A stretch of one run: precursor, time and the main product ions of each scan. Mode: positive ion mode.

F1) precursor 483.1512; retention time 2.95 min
40-100%: 419.109,333.110,284.095,283.093,249.085,231.073,207.070,199.062,181.056,78.072 | 10-40%: 447.112,403.149,344.109,343.109,333.175,325.094,264.138,199.035,180.863,151.043,145.082,107.050

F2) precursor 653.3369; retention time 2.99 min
40-100%: 653.341,562.090,503.398,208.119,181.048,139.035,109.034 | 10-40%: 651.206,608.164,593.158,542.103,465.053,381.198,375.162,373.276,369.931,360.073,347.105,297.162,291.087,210.134,155.036

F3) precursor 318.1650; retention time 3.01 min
40-100%: 318.165,316.205,300.098,284.062,279.217,269.060,256.105,255.160,217.014,173.875,137.094,137.060 | 10-40%: 307.684,299.185,283.156,279.253,271.100,216.121,209.981,208.984,125.060,119.912

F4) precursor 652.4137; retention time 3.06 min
40-100%: 652.410,635.385 | 10-40%: 630.191,602.592,567.035,548.925,527.191,518.075,506.035,450.151,401.150,378.004,377.806,343.098,338.027,331.032,288.837,283.181,265.105,133.087,110.131,94.875

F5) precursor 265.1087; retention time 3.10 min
40-100%: 263.168,205.087,174.067,173.064,155.057,148.053,143.055 | 10-40%: 262.214,249.154,241.088,227.128,224.064,218.085,217.087,215.069,203.076,201.047,190.062,151.092,147.052,115.025,102.049

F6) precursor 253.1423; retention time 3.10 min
40-100%: 253.145 | 10-40%: 251.239,251.086,234.994,234.071,211.978,209.952,207.106,201.070,178.981,141.990,138.026,121.100,113.962,95.089 | 0-10%: 169.089,157.077,132.158

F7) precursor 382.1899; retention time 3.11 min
40-100%: 382.194,380.134,371.196,363.814,363.184,354.271,352.109,351.714,351.165,350.159,343.972,336.080,303.053,290.080,267.144,250.818,205.085,194.091,176.218,142.083,107.071,82.895

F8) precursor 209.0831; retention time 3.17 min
40-100%: 209.079,193.045,177.053,176.152,176.049,173.102,153.090,135.045,125.060,121.067,118.043,106.005,105.030 | 10-40%: 193.084,174.033,130.165 | 0-10%: 96.994

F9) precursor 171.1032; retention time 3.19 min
40-100%: 153.090,135.082,130.008,126.101,125.096,107.095 | 10-40%: 169.128,169.066,155.115,154.061,153.001,150.963,150.076,145.066,143.109,132.002,130.913,119.087,113.971,107.110,101.119,97.099

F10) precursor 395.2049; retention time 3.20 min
40-100%: 395.202 | 10-40%: 379.193,375.150,359.138,357.815,329.174,324.114,323.073,316.143,311.128,296.147,255.014,227.038,210.064,188.016,162.066,148.964 | 0-10%: 390.725,352.177,347.161,287.085,277.136

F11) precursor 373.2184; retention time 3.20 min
40-100%: 211.171 | 10-40%: 362.729,281.082,268.049,247.104,225.024,212.171,210.157,194.161,193.162,188.112,183.029,178.117,175.973,166.090,155.103,151.146,144.080,136.046,135.117,124.083,123.043

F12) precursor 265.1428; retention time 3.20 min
40-100%: 265.142 | 10-40%: 263.126,256.746,249.100,245.066,243.949,229.060,218.091,217.084,205.093,200.965,176.932,175.045,173.058,169.081,152.116,141.053,129.068,129.003,110.962 | 0-10%: 155.165,115.051

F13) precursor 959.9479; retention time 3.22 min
40-100%: 959.960,871.335,870.630,726.871,617.434,512.087,485.076,465.177,377.188,220.900 | 10-40%: 957.993,922.027,875.045,870.390,717.257,686.019,677.747,666.917,641.466,632.537,505.083,499.975

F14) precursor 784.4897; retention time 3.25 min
40-100%: 784.496,767.472,201.027 | 10-40%: 737.321,681.108,677.969,643.216,635.192,609.347,597.134,590.133,559.611,548.926,531.179,501.939,499.179,487.186,481.096,462.174,345.166,268.020,173.076

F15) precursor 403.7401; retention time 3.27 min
40-100%: 403.740,402.218,401.756,395.724,395.225,385.245,384.227,373.214,361.078,313.139,313.114,295.206,294.946,293.134,272.879,261.081,195.068,188.098,179.133,174.075,148.016,133.100

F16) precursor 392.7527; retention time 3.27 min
40-100%: 391.206,385.245,384.734,373.199,371.206,357.198,327.183,326.134,311.167,281.135,273.165,265.186,261.148,255.179,247.110,221.143,177.111,167.035,149.026,133.084,118.036,115.023

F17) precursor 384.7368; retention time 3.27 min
40-100%: 384.742,382.302,382.244,382.192,365.191,364.045,343.083,340.112,333.143,329.167,321.954,295.192,261.145,258.227,255.138,254.058,237.088,221.149,172.002,163.111,161.818,133.087

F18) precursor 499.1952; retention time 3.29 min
40-100%: 499.193 | 10-40%: 483.197,457.135,449.247,439.132,412.701,378.019,364.007,356.750,351.094,348.073,295.189,295.014,281.101,280.165,245.202,221.122,189.008,185.086,167.130,151.041,149.025

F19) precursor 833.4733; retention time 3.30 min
40-100%: 833.470,762.109,675.075,602.230,564.035,402.721,355.001,339.125 | 10-40%: 831.213,829.516,773.146,751.206,691.737,574.250,573.335,521.209,460.925,427.143,380.759,375.111,349.117,330.127

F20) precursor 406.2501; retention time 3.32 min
40-100%: 406.247,388.219,370.983,366.105,362.118,320.958,302.138,302.107,297.950,287.179,275.115,255.061,243.148,236.993,233.073,221.142,199.133,181.072,170.016,146.105,133.086,125.102

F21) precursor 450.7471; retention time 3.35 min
40-100%: 450.746,439.256 | 10-40%: 448.775,448.269,447.768,439.858,439.754,430.667,410.735,408.234,399.716,390.414,382.197,348.196,341.232,320.181,307.105,304.738,272.245,254.137,204.951,189.046

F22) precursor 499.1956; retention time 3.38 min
40-100%: 499.196,277.185,185.080,151.039 | 10-40%: 497.291,497.228,473.245,469.241,461.189,458.020,427.143,426.814,413.777,363.893,295.078,239.127,211.057,207.030,189.048,150.945,127.041,107.136

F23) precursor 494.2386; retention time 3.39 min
40-100%: 492.258,461.262,411.195,316.978,293.131,278.183,269.157,244.125,219.126,185.086,175.150,169.050,151.042 | 10-40%: 446.741,436.235,369.161,253.095,251.934,185.986,134.075,132.105,125.062

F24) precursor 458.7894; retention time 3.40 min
40-100%: 458.786,457.212,450.777,417.241,406.252,395.731,305.165,276.151,243.153,190.065,188.103,177.117 | 10-40%: 451.278,413.259,387.274,381.431,370.072,222.084,221.136,216.902,144.087,133.082

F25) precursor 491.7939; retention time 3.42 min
40-100%: 491.791,489.307,483.278 | 10-40%: 484.278,483.918,483.774,481.811,481.304,480.812,472.283,471.804,447.158,431.968,413.263,408.222,361.747,320.174,319.011,267.036,254.137,193.050,133.091

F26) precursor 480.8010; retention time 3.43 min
40-100%: 480.802,254.141,232.128 | 10-40%: 472.790,472.287,465.854,458.793,457.249,449.880,448.496,428.250,411.126,362.221,332.086,327.166,318.201,252.168,210.130,205.141,199.124,152.042,144.082

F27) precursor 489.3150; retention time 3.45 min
40-100%: 489.313,483.781,483.277,481.297,480.795,433.666,276.157 | 10-40%: 481.811,471.861,462.288,412.972,399.660,384.129,329.675,320.174,209.087,190.963,155.986,133.086,133.056,107.970,95.087

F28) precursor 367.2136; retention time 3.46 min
40-100%: 367.212 | 10-40%: 365.295,365.192,365.169,359.058,333.269,327.086,309.879,309.160,308.113,280.155,279.166,271.106,265.714,251.130,250.934,250.881,234.851,207.138,177.054,167.069,107.968

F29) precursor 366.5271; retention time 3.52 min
40-100%: 364.859,364.231,349.201,345.198,329.033,327.198,309.193,308.131,305.082,277.182,271.116,262.994,249.144,245.053,236.828,232.132,221.116,208.924,207.058,173.081,144.104,137.097

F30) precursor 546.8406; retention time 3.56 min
40-100%: 546.842,133.087 | 10-40%: 545.308,545.176,538.495,534.517,529.501,525.977,487.106,476.311,461.266,386.066,374.017,360.719,344.112,319.175,309.183,302.052,254.142,252.175,144.077,115.963

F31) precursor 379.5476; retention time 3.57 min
40-100%: 373.879,365.105,357.194,355.209,339.085,338.063,313.068,309.229,295.189,276.093,250.084,249.873,248.102,243.150,217.973,199.126,199.099,188.103,153.057,146.093,140.034,92.978

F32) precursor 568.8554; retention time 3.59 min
40-100%: 568.852,133.089 | 10-40%: 565.269,529.336,516.817,492.302,439.408,394.913,387.028,375.200,361.729,329.094,320.180,244.082,243.147,221.143,177.115,159.100,147.119,144.077,134.098,111.073

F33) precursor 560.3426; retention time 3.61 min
40-100%: 560.341 | 10-40%: 541.450,537.009,519.508,518.121,517.174,485.562,429.842,426.815,421.688,406.757,362.710,353.219,311.121,303.021,299.092,288.692,255.221,243.145,181.131,155.098,155.075

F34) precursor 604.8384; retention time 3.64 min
40-100%: 604.837,602.350,601.856,133.085 | 10-40%: 603.323,594.229,593.323,579.297,561.642,560.322,558.661,530.321,529.332,387.146,385.089,382.135,369.133,353.219,318.028,265.160,177.115,155.068

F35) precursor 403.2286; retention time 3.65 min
40-100%: 401.349,389.192,364.091,351.121,317.112,316.100,312.942,303.139,296.140,277.779,265.167,223.103,199.125,177.110,166.088,159.098,146.098,137.998,133.086,132.062,123.083,99.047

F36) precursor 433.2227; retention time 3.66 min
40-100%: 379.190,349.184,326.066,308.181,307.171,307.102,259.059,219.100,187.109,152.053,145.066,133.064,107.049 | 10-40%: 334.139,311.164,288.074,241.896,213.139,206.993,189.126,151.900,126.021

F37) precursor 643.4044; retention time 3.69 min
40-100%: 643.397,133.087 | 10-40%: 638.361,637.074,635.403,634.867,613.357,599.680,587.247,551.195,490.962,463.343,456.103,444.109,352.136,348.070,311.192,228.907,203.087,180.090,177.105,145.068

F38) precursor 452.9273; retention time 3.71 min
40-100%: 452.933,451.266,451.231,450.232,448.527,448.265,447.913,447.251,446.258,445.933,445.926,445.251,439.926,406.954,382.871,377.196,316.855,278.163,277.098,271.143,233.788,166.096

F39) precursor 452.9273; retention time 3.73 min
40-100%: 452.921,451.274,451.231,447.926,447.242,390.085,346.202,294.882,287.174,282.084,265.164,221.136,200.131,190.120,188.107,177.114,155.102,133.086 | 10-40%: 353.216,342.189,309.187,166.091

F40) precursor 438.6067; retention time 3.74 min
40-100%: 436.365,436.251,404.241,397.242,396.152,391.205,388.220,363.989,345.869,339.196,295.172,288.192,272.830,266.137,266.105,252.027,199.128,188.098,155.100,153.048,144.080,102.072

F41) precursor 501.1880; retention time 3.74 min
40-100%: 479.910,470.903,443.175,442.162,441.153,364.927,320.916,287.733,267.922,243.958 | 10-40%: 459.031,456.349,441.003,411.168,341.181,338.148,252.216,233.068,228.925,205.000,181.051,173.079

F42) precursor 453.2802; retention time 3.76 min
40-100%: 453.279,451.264,451.221,440.248 | 10-40%: 451.190,447.268,432.024,429.805,405.002,381.969,367.822,317.706,316.851,278.157,254.138,243.161,233.892,199.125,177.114,167.049,155.105,133.087

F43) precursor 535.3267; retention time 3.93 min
40-100%: 533.317,519.708,512.003,511.004,479.884,476.082,443.183,406.244,397.278,386.075,383.210,341.240,323.871,317.082,296.185,287.175,283.188,273.985,212.141,209.111,208.071,177.110

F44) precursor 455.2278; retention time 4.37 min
40-100%: 455.221,177.116 | 10-40%: 453.272,435.234,433.170,338.880,279.819,246.291,245.140,243.147,230.109,227.128,209.007,193.781,188.112,165.056,155.100,134.089,133.084,132.076,131.070,124.993

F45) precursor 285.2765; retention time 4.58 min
40-100%: 285.278,265.118,248.247,247.226,207.079,184.097,128.951,113.061,98.983 | 10-40%: 283.134,283.110,268.199,267.056,262.923,226.220,194.968,176.073,166.864,144.843

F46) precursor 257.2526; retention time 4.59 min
40-100%: 255.157,242.016,241.886,235.898,217.166,214.089,212.062,194.966,188.000,157.126,142.929,125.000,111.083

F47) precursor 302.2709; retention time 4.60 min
40-100%: 266.247 | 10-40%: 285.274,285.197,284.256,281.115,267.284,267.252,253.878,245.016,236.233,234.007,213.880,212.082,211.966,210.945,193.164,190.123,129.070,95.087,91.994,78.998,75.079

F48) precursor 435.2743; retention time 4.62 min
40-100%: 435.272 | 10-40%: 433.243,433.216,429.227,420.695,415.208,401.050,394.949,389.133,372.876,345.202,343.154,339.115,323.226,297.155,252.997,246.091,234.894,224.138,215.107,213.164,185.948

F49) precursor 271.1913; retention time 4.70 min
40-100%: 269.148,251.979,251.174,250.109,247.085,241.079,237.975,233.101,229.147,227.005,213.106,211.011,209.100,165.123,155.991,136.099,135.119,128.953,109.954,97.990 | 10-40%: 228.949,134.999

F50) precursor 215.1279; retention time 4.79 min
40-100%: 213.147,203.114,194.141,193.119,174.952,153.987,135.114,132.926,111.976,106.054,105.056,105.003 | 10-40%: 213.245,213.071,196.823,106.910

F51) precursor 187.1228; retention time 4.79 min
40-100%: 177.979,171.999,170.998,152.887,148.074,147.100,147.061,146.042,145.108,142.016,126.003,123.054,114.963 | 10-40%: 165.993,138.025,100.933

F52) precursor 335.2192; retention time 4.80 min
40-100%: 335.220 | 10-40%: 333.153,331.204,309.008,305.103,299.051,277.215,256.981,214.034,203.075,166.000,147.980,141.001,124.964,124.047 | 0-10%: 225.003,166.072

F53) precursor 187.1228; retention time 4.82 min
40-100%: 187.122,163.116,152.003,143.962 | 10-40%: 185.115,177.112,174.979,174.902,172.995,171.996,171.050,170.990,170.013,147.931,146.996,145.178,142.106,128.950,103.951

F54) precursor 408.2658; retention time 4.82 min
40-100%: 406.194,386.100,371.182,346.204,293.038,258.860,240.155,215.123,163.113,135.001,105.062 | 10-40%: 389.313,388.269,386.792,385.186,370.266,369.138,365.001,349.295,349.261,349.094,291.956

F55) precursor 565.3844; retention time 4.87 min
40-100%: 563.358,474.743,418.513 | 10-40%: 565.380,561.168,535.003,525.477,524.976,519.532,519.333,435.216,419.287,418.252,398.260,371.139,352.668,326.028,310.190,272.832,233.073,225.836,151.055

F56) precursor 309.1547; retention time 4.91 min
40-100%: 309.151,307.246,293.130,289.178,275.198,273.773,271.053,237.118,161.097,133.967 | 10-40%: 307.331,307.174,307.114,295.191,292.197,291.202,269.101,245.962,242.951,224.979,177.128,105.070

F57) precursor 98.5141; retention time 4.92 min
40-100%: 98.516,89.533,89.509 | 10-40%: 89.612

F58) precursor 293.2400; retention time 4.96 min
40-100%: 293.244,208.130,160.134,159.125,142.130 | 10-40%: 291.158,291.096,290.157,277.213,273.217,255.267,253.855,250.971,213.085,211.992,208.242,201.812,192.914,135.084,125.102,103.093,103.038

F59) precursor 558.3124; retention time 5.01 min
40-100%: 556.065,555.281,544.327,543.304,540.152,520.181,518.535,503.346,495.099,487.105,476.287,434.929,419.230,390.059,389.941,335.229,325.153,310.278,295.188,282.236,245.133,167.109

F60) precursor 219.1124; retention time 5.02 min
40-100%: 217.105 | 10-40%: 193.016,183.128,113.970 | 0-10%: 215.199,142.063,141.971

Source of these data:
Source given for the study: Homo sapiens
MS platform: maXis
Preparation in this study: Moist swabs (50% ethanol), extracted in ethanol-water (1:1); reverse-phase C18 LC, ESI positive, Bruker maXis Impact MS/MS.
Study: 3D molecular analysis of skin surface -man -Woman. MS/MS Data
